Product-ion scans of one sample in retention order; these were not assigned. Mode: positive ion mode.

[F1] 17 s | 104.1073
* 86.062   45
* 87.044   108
* 104.107   999

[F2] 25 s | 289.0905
* 127.039   999
* 145.042   56
* 160.991   69
* 169.052   58
* 172.004   48
* 181.987   50
* 185.044   113
* 189.054   71
* 193.039   73
* 200.001   69
* 203.054   511
* 229.062   60
* 229.087   236
* 234.955   75
* 237.954   50
* 251.070   129
* 258.001   52
* 264.914   71
* 274.090   60
* 275.061   60
* 282.819   77
* 289.089   874

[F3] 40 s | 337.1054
* 158.055   74
* 160.059   168
* 193.049   60
* 230.901   71
* 236.920   51
* 239.956   91
* 245.075   83
* 252.069   77
* 257.012   68
* 260.095   66
* 262.899   66
* 291.074   68
* 294.921   71
* 295.072   49
* 298.880   100
* 309.089   54
* 314.925   49
* 316.845   60
* 316.867   51
* 326.886   66
* 335.119   57
* 337.101   999

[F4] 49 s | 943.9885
* 196.966   97
* 690.252   122
* 746.671   40
* 757.515   43
* 779.377   57
* 789.987   48
* 807.622   102
* 828.036   51
* 846.224   34
* 848.779   45
* 859.586   40
* 894.739   48
* 902.063   45
* 912.835   43
* 913.575   31
* 940.935   62
* 943.980   999

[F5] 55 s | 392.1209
* 85.032   31
* 97.029   29
* 115.039   31
* 127.040   999
* 128.043   185
* 145.048   69
* 151.037   74
* 169.042   43
* 231.050   64
* 249.056   46
* 272.944   36
* 279.059   31
* 287.021   30
* 297.887   31
* 307.905   30
* 315.067   31
* 315.679   46
* 329.113   30
* 355.070   34
* 375.088   142
* 376.085   33
* 386.970   39

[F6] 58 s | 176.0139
* 119.048   680
* 138.969   383
* 147.987   404
* 156.967   340
* 168.962   276
* 170.043   595
* 172.962   935
* 173.180   340
* 176.013   999

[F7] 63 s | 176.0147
* 102.950   464
* 113.092   333
* 134.938   348
* 142.044   376
* 142.988   376
* 148.976   261
* 152.959   246
* 156.961   753
* 157.960   275
* 158.005   826
* 158.950   261
* 159.968   174
* 170.042   362
* 173.050   478
* 176.011   999

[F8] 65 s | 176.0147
* 122.996   821
* 125.002   928
* 130.961   606
* 135.945   535
* 138.948   821
* 144.008   928
* 156.962   785
* 157.964   785
* 158.968   999
* 171.022   500

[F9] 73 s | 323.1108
* 93.070   77
* 134.060   77
* 145.029   572
* 149.062   107
* 161.138   77
* 177.017   102
* 177.056   999
* 178.064   89
* 216.967   68
* 234.028   68
* 234.111   334
* 235.121   129
* 270.975   77
* 281.079   531
* 282.088   66
* 295.169   91
* 297.112   79
* 299.094   86
* 300.859   70
* 304.216   77
* 305.185   141
* 323.112   572

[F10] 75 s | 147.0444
* 95.050   112
* 97.007   72
* 113.060   69
* 113.997   92
* 119.053   477
* 120.052   168
* 129.064   108
* 147.043   999

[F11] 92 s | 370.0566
* 83.015   42
* 97.064   117
* 98.975   41
* 135.111   54
* 141.132   82
* 145.030   272
* 171.140   146
* 174.993   45
* 177.054   999
* 178.060   58
* 180.075   45
* 209.046   86
* 229.085   46
* 231.084   84
* 239.019   44
* 267.002   46
* 285.067   73
* 309.019   93
* 327.159   134
* 328.160   69
* 348.014   42
* 355.116   44

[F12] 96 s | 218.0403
* 98.977   43
* 100.028   24
* 105.033   999
* 106.979   24
* 110.959   29
* 118.067   31
* 132.977   29
* 133.994   24
* 156.983   29
* 158.998   47
* 161.011   23
* 168.911   33
* 174.988   40
* 177.008   51
* 188.965   27
* 190.980   28
* 192.994   80
* 201.072   23
* 205.041   30
* 206.043   33
* 211.014   53
* 215.035   44

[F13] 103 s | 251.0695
* 91.941   77
* 100.927   77
* 119.047   95
* 131.087   80
* 150.921   126
* 151.994   86
* 159.046   89
* 163.029   77
* 165.185   105
* 175.053   80
* 177.054   261
* 187.019   77
* 196.033   83
* 200.950   95
* 214.922   83
* 228.994   92
* 230.979   86
* 232.981   77
* 234.050   92
* 234.952   188
* 243.201   92
* 251.068   999

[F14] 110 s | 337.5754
* 147.043   178
* 178.052   569
* 215.029   122
* 218.938   58
* 221.030   90
* 225.083   70
* 227.036   67
* 230.034   114
* 243.042   64
* 257.038   208
* 266.047   218
* 275.045   103
* 281.048   93
* 296.081   87
* 308.060   100
* 310.052   64
* 317.062   999
* 317.301   64
* 318.067   63
* 319.063   137
* 326.068   64
* 335.074   93

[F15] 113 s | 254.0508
* 128.045   163
* 135.084   183
* 149.024   119
* 158.073   148
* 159.008   114
* 162.056   999
* 165.023   119
* 177.055   168
* 178.987   168
* 189.066   163
* 196.990   183
* 201.050   198
* 204.010   143
* 209.081   148
* 216.941   232
* 221.069   168
* 226.089   124
* 234.953   747
* 243.046   218
* 244.093   119
* 245.152   119
* 252.047   124

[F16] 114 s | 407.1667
* 82.064   17
* 116.053   32
* 162.056   999
* 163.059   49
* 170.071   16
* 174.057   31
* 209.041   18
* 225.028   18
* 228.103   109
* 234.021   17
* 235.014   20
* 246.117   47
* 276.065   18
* 315.109   17
* 332.077   26
* 345.249   16
* 347.916   26
* 375.145   29
* 377.108   16
* 388.150   22
* 389.138   35
* 407.165   36

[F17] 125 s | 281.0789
* 86.097   88
* 87.098   84
* 115.052   96
* 121.030   105
* 130.067   84
* 158.058   92
* 184.075   84
* 186.051   92
* 190.047   96
* 195.026   134
* 204.065   96
* 211.076   130
* 219.041   150
* 236.954   96
* 247.025   88
* 258.082   109
* 260.048   113
* 260.092   96
* 265.254   96
* 266.954   96
* 270.101   100
* 281.076   999

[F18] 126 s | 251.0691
* 128.041   114
* 162.939   128
* 185.039   138
* 189.056   100
* 205.021   95
* 209.986   143
* 213.919   109
* 216.962   81
* 217.167   133
* 217.748   166
* 220.056   162
* 221.072   114
* 224.993   133
* 226.921   114
* 229.076   124
* 232.182   143
* 234.846   86
* 234.941   185
* 235.953   162
* 238.112   181
* 244.057   119
* 251.072   999

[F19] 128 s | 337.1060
* 85.026   88
* 91.052   306
* 92.060   154
* 99.043   75
* 105.020   64
* 109.030   188
* 121.061   75
* 127.040   747
* 140.066   64
* 153.006   88
* 173.050   94
* 199.078   75
* 231.051   419
* 237.018   64
* 258.063   86
* 281.093   92
* 294.117   68
* 296.915   90
* 306.114   188
* 312.928   101
* 314.099   75
* 337.105   999

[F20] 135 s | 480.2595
* 82.072   66
* 121.064   509
* 122.060   167
* 149.099   252
* 152.107   537
* 167.108   173
* 191.972   77
* 193.099   73
* 229.092   133
* 251.067   526
* 252.069   85
* 269.088   207
* 281.974   81
* 311.145   83
* 313.084   71
* 329.155   152
* 360.118   68
* 455.141   73
* 462.245   96
* 478.168   66
* 478.246   75
* 480.261   999

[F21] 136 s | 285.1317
* 132.047   71
* 145.056   89
* 182.064   75
* 184.037   73
* 190.028   78
* 197.045   85
* 198.058   178
* 201.039   119
* 205.006   87
* 208.999   82
* 220.067   71
* 221.044   82
* 226.048   89
* 230.080   103
* 234.952   87
* 237.049   69
* 240.059   144
* 244.059   82
* 258.080   169
* 271.051   151
* 271.095   87
* 285.131   999

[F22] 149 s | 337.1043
* 98.976   38
* 115.012   68
* 163.085   40
* 184.016   37
* 207.066   71
* 213.057   50
* 226.909   38
* 233.010   38
* 233.148   48
* 258.899   38
* 276.086   45
* 276.904   42
* 282.103   73
* 290.899   61
* 294.926   103
* 312.900   38
* 312.931   80
* 313.063   75
* 315.043   38
* 321.056   52
* 331.095   42
* 337.107   999

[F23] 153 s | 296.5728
* 99.045   139
* 119.057   172
* 120.979   134
* 134.995   124
* 135.079   201
* 136.064   139
* 147.042   339
* 158.995   134
* 164.987   215
* 181.012   177
* 189.006   124
* 204.202   124
* 207.044   210
* 207.068   808
* 229.037   148
* 237.033   397
* 241.028   120
* 266.095   139
* 276.060   999
* 277.053   163
* 279.020   124
* 285.056   124

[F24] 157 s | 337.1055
* 132.959   63
* 147.041   65
* 163.028   118
* 177.057   186
* 197.185   75
* 221.017   75
* 228.104   63
* 229.091   103
* 232.967   60
* 253.045   78
* 263.939   68
* 265.038   68
* 276.064   81
* 276.907   68
* 290.188   70
* 309.893   75
* 312.933   101
* 319.053   68
* 321.040   93
* 326.063   78
* 335.077   91
* 337.105   999

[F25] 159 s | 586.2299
* 127.041   13
* 147.044   36
* 174.092   44
* 175.039   113
* 176.046   26
* 177.056   24
* 199.037   24
* 200.108   50
* 201.114   17
* 207.066   285
* 208.068   23
* 218.119   185
* 219.119   23
* 233.027   18
* 259.120   16
* 336.150   27
* 380.115   36
* 380.172   707
* 381.175   152
* 382.171   20
* 409.076   37
* 586.230   999

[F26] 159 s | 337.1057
* 95.049   61
* 123.043   49
* 177.056   102
* 180.062   67
* 203.043   65
* 204.946   84
* 207.066   135
* 229.085   61
* 230.080   49
* 259.090   59
* 276.907   53
* 289.166   63
* 294.080   57
* 294.922   57
* 296.925   100
* 312.926   67
* 315.084   67
* 317.067   53
* 321.046   49
* 330.947   69
* 335.135   65
* 337.103   999

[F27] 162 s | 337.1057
* 133.010   76
* 168.010   94
* 173.080   85
* 185.064   76
* 190.081   103
* 209.013   76
* 219.018   173
* 246.034   76
* 265.099   76
* 271.072   151
* 277.030   82
* 282.152   109
* 288.070   103
* 294.093   76
* 301.065   85
* 303.059   115
* 314.898   100
* 319.020   82
* 325.085   91
* 328.933   106
* 335.021   79
* 337.108   999

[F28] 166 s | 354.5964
* 85.028   118
* 129.053   149
* 153.017   378
* 159.001   140
* 175.036   96
* 177.057   182
* 179.038   111
* 183.003   93
* 185.003   102
* 203.021   98
* 228.995   107
* 237.027   78
* 253.065   73
* 259.047   85
* 303.088   543
* 304.092   158
* 325.074   410
* 334.082   338
* 334.311   78
* 341.031   100
* 343.086   999
* 344.085   227

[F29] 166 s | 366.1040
* 85.028   48
* 112.991   47
* 143.002   53
* 153.019   309
* 161.015   54
* 175.043   45
* 177.057   293
* 179.033   54
* 203.023   113
* 207.066   99
* 219.017   106
* 237.032   102
* 251.026   57
* 261.052   48
* 303.089   562
* 304.088   116
* 325.076   404
* 325.302   56
* 334.082   699
* 335.082   54
* 343.089   999
* 344.086   51

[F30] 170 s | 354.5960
* 122.105   159
* 162.981   159
* 167.075   275
* 177.008   203
* 179.023   159
* 197.041   164
* 201.047   164
* 209.014   159
* 237.031   174
* 243.054   169
* 260.083   159
* 286.047   430
* 287.012   159
* 290.058   164
* 301.072   999
* 302.083   357
* 303.084   362
* 310.112   183
* 314.096   193
* 327.961   193
* 334.077   193
* 343.093   367

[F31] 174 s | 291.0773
* 140.991   189
* 147.121   194
* 158.013   249
* 181.056   144
* 189.000   224
* 204.018   477
* 222.028   999
* 229.094   452
* 229.905   194
* 234.166   144
* 240.045   298
* 245.032   214
* 251.025   323
* 251.069   899
* 261.057   234
* 265.101   179
* 266.096   154
* 269.067   219
* 271.063   229
* 274.056   149
* 281.075   164
* 285.076   154

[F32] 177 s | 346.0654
* 116.986   172
* 159.000   585
* 167.073   308
* 171.007   278
* 175.027   404
* 177.053   227
* 200.051   182
* 203.008   227
* 213.020   182
* 224.133   172
* 237.027   288
* 271.059   187
* 278.110   212
* 287.091   202
* 301.036   379
* 324.065   257
* 324.682   217
* 326.124   197
* 332.051   999
* 333.079   651
* 336.078   252
* 346.065   853

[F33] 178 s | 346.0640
* 98.973   133
* 105.033   105
* 107.050   117
* 125.053   109
* 149.061   113
* 157.015   109
* 183.947   149
* 201.008   173
* 204.197   181
* 207.063   117
* 210.097   125
* 229.100   125
* 232.025   113
* 242.086   137
* 243.168   117
* 277.083   141
* 292.049   129
* 315.051   181
* 324.071   246
* 332.046   137
* 333.066   141
* 346.069   999

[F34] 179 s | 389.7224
* 86.098   47
* 130.064   101
* 132.087   41
* 145.028   50
* 159.092   107
* 185.107   45
* 195.111   43
* 207.063   38
* 237.137   53
* 254.165   70
* 310.194   41
* 333.168   38
* 340.204   155
* 340.704   48
* 341.210   42
* 346.104   40
* 349.144   43
* 351.224   43
* 367.089   80
* 375.723   152
* 377.074   57
* 389.725   999

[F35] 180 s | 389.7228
* 86.093   43
* 176.050   46
* 207.101   48
* 305.933   45
* 327.106   47
* 327.205   145
* 337.706   62
* 337.991   42
* 340.208   101
* 340.709   65
* 347.103   42
* 349.133   48
* 354.204   80
* 367.096   100
* 368.052   42
* 368.103   60
* 375.724   208
* 376.229   176
* 376.732   51
* 381.207   43
* 387.177   68
* 389.725   999

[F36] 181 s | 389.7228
* 122.103   108
* 145.064   103
* 147.083   92
* 153.110   116
* 207.067   141
* 219.018   106
* 236.097   97
* 254.171   106
* 260.060   89
* 285.042   106
* 311.082   92
* 320.121   95
* 329.766   114
* 329.820   89
* 349.139   244
* 351.215   89
* 353.178   135
* 354.208   127
* 355.202   89
* 375.725   171
* 376.229   192
* 389.721   999

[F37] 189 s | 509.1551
* 93.071   71
* 125.844   75
* 145.028   148
* 149.063   107
* 161.059   71
* 177.055   999
* 178.060   199
* 189.008   79
* 199.036   90
* 202.176   73
* 235.775   90
* 251.069   274
* 269.074   182
* 281.077   410
* 293.104   73
* 299.092   261
* 309.920   69
* 337.047   178
* 337.107   189
* 457.088   84
* 473.232   69
* 507.018   75

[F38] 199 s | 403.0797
* 177.010   117
* 221.032   113
* 258.069   117
* 261.036   132
* 268.106   171
* 282.070   128
* 302.052   171
* 307.113   148
* 317.065   999
* 318.069   272
* 330.400   140
* 331.070   171
* 337.003   148
* 351.058   120
* 361.065   167
* 368.905   136
* 370.211   117
* 372.087   556
* 372.698   206
* 372.994   124
* 391.038   171
* 403.083   346

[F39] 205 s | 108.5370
* 86.527   125
* 87.003   288
* 95.007   129
* 96.009   173
* 97.516   214
* 98.512   999
* 99.532   88

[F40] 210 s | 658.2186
* 337.107   235
* 365.135   120
* 371.160   198
* 389.158   202
* 415.152   152
* 421.165   121
* 425.161   143
* 449.179   301
* 467.175   716
* 483.205   162
* 485.184   919
* 486.186   391
* 493.177   137
* 503.197   205
* 504.203   155
* 563.222   128
* 589.197   621
* 590.212   137
* 607.203   170
* 617.196   219
* 635.204   999
* 636.210   467

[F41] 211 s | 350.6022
* 98.982   228
* 158.997   233
* 161.015   291
* 185.007   262
* 201.059   509
* 203.023   301
* 205.068   170
* 221.033   276
* 239.050   247
* 263.050   310
* 272.071   281
* 281.038   325
* 281.068   548
* 293.089   388
* 303.135   184
* 307.095   242
* 315.088   999
* 316.096   204
* 324.084   456
* 325.106   223
* 335.241   175
* 337.105   257

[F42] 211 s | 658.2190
* 138.062   139
* 175.039   185
* 189.091   154
* 215.082   158
* 325.094   150
* 333.130   139
* 335.159   139
* 337.107   347
* 344.169   150
* 415.146   154
* 449.161   255
* 467.181   177
* 485.185   513
* 486.194   278
* 492.157   143
* 589.192   139
* 589.705   150
* 593.178   143
* 607.207   174
* 617.183   162
* 635.206   999
* 636.210   340

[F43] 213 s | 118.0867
* 105.520   143
* 118.086   999

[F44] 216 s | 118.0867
* 89.063   105
* 118.086   999

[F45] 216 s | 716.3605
* 112.075   39
* 157.099   32
* 167.079   43
* 169.131   39
* 185.091   93
* 229.039   30
* 236.107   30
* 254.114   68
* 272.125   72
* 282.149   95
* 351.168   54
* 369.183   99
* 454.271   29
* 464.246   49
* 482.263   34
* 518.260   61
* 601.324   43
* 688.352   34
* 698.361   64
* 699.358   38
* 714.383   134
* 716.364   999

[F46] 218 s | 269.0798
* 85.028   72
* 105.032   999
* 106.040   119
* 107.041   69
* 143.002   83
* 170.027   111
* 174.990   80
* 177.001   94
* 179.003   72
* 197.012   119
* 198.042   100
* 209.154   86
* 215.026   300
* 230.291   75
* 230.892   83
* 242.043   75
* 244.933   108
* 247.077   83
* 248.903   78
* 248.989   105
* 257.028   117
* 266.988   103

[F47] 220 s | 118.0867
* 115.007   127
* 118.085   999

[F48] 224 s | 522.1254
* 118.034   28
* 154.123   25
* 177.051   27
* 227.058   26
* 231.060   33
* 259.050   35
* 265.088   30
* 274.072   999
* 275.072   113
* 276.078   39
* 281.073   31
* 295.916   30
* 297.115   25
* 321.136   25
* 323.259   32
* 386.126   25
* 426.787   27
* 498.495   58
* 507.492   47
* 507.524   30
* 517.021   30
* 522.123   563

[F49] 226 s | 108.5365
* 86.007   643
* 87.006   423
* 95.006   576
* 95.033   339
* 96.008   999
* 107.016   440

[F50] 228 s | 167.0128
* 84.960   999
* 102.970   84
* 116.965   63
* 124.091   77
* 125.967   70
* 125.989   157
* 143.978   60
* 144.003   334
* 152.065   94
* 162.007   354

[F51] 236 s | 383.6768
* 130.064   62
* 158.047   24
* 161.105   26
* 197.992   28
* 202.068   33
* 215.092   24
* 225.088   40
* 282.151   23
* 288.070   23
* 304.129   24
* 330.165   25
* 334.659   40
* 354.670   33
* 355.175   34
* 361.175   39
* 368.294   31
* 368.673   55
* 369.678   58
* 374.671   191
* 375.178   42
* 375.385   35
* 383.677   999

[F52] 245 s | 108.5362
* 87.006   174
* 96.010   296
* 97.515   93
* 98.493   82
* 98.513   999

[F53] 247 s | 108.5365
* 77.997   397
* 87.005   465
* 96.009   999
* 98.090   178
* 99.010   397
* 105.016   588

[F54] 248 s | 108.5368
* 87.003   449
* 96.007   999
* 97.013   510

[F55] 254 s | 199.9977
* 84.959   72
* 128.064   89
* 134.943   97
* 156.976   113
* 158.002   113
* 158.962   93
* 169.095   145
* 172.036   101
* 173.064   101
* 175.974   306
* 176.003   117
* 176.978   270
* 186.053   129
* 188.051   169
* 191.009   85
* 191.052   105
* 193.983   226
* 194.993   169
* 199.999   999

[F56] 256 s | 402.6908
* 130.064   105
* 185.062   12
* 245.066   13
* 261.112   10
* 298.104   10
* 311.138   12
* 312.118   12
* 317.069   10
* 327.143   15
* 331.660   18
* 337.121   11
* 337.159   14
* 339.157   25
* 353.659   13
* 367.178   10
* 375.176   12
* 388.699   21
* 389.199   20
* 393.680   10
* 395.177   11
* 398.172   13
* 402.691   999

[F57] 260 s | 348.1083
* 215.996   115
* 220.097   80
* 230.039   80
* 230.932   74
* 243.041   93
* 244.181   99
* 269.098   96
* 276.049   82
* 279.109   80
* 280.872   93
* 285.033   112
* 287.920   80
* 293.807   77
* 301.056   107
* 307.101   74
* 314.115   93
* 318.066   93
* 326.932   88
* 328.125   82
* 333.087   189
* 340.891   77
* 348.108   999

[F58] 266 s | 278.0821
* 163.147   107
* 197.013   112
* 198.958   156
* 213.926   97
* 216.973   151
* 229.062   127
* 231.934   117
* 233.024   999
* 233.133   97
* 234.088   151
* 234.955   210
* 235.028   127
* 235.879   102
* 236.024   122
* 241.942   141
* 244.021   239
* 248.945   102
* 252.972   112
* 254.942   283
* 259.050   141
* 263.030   122
* 275.050   97

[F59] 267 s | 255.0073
* 105.034   219
* 143.011   110
* 192.083   71
* 204.120   200
* 212.957   106
* 213.923   78
* 216.927   110
* 230.093   51
* 231.975   47
* 232.259   71
* 232.936   74
* 234.945   239
* 235.027   82
* 235.952   106
* 239.153   106
* 239.944   90
* 244.016   71
* 252.100   188
* 252.949   82
* 255.006   999

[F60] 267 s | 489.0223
* 161.063   27
* 233.028   48
* 252.075   31
* 255.007   999
* 256.010   117
* 257.003   659
* 258.008   77
* 259.001   56
* 259.100   26
* 273.019   225
* 274.024   28
* 275.017   151
* 296.034   35
* 352.865   24
* 369.167   24
* 371.680   206
* 372.189   61
* 409.201   32
* 428.851   33
* 445.225   32
* 446.223   30
* 486.143   37

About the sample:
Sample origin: Citrus sinensis
Instrument: maXis 4G
Preparation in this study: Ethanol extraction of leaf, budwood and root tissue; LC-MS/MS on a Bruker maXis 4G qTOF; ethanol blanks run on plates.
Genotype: rootstock Swingle
Strain: Hamlin scion
Material: Budwood
Extract: ethanol
Setting: orchard grove
Disease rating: 3.5
Project: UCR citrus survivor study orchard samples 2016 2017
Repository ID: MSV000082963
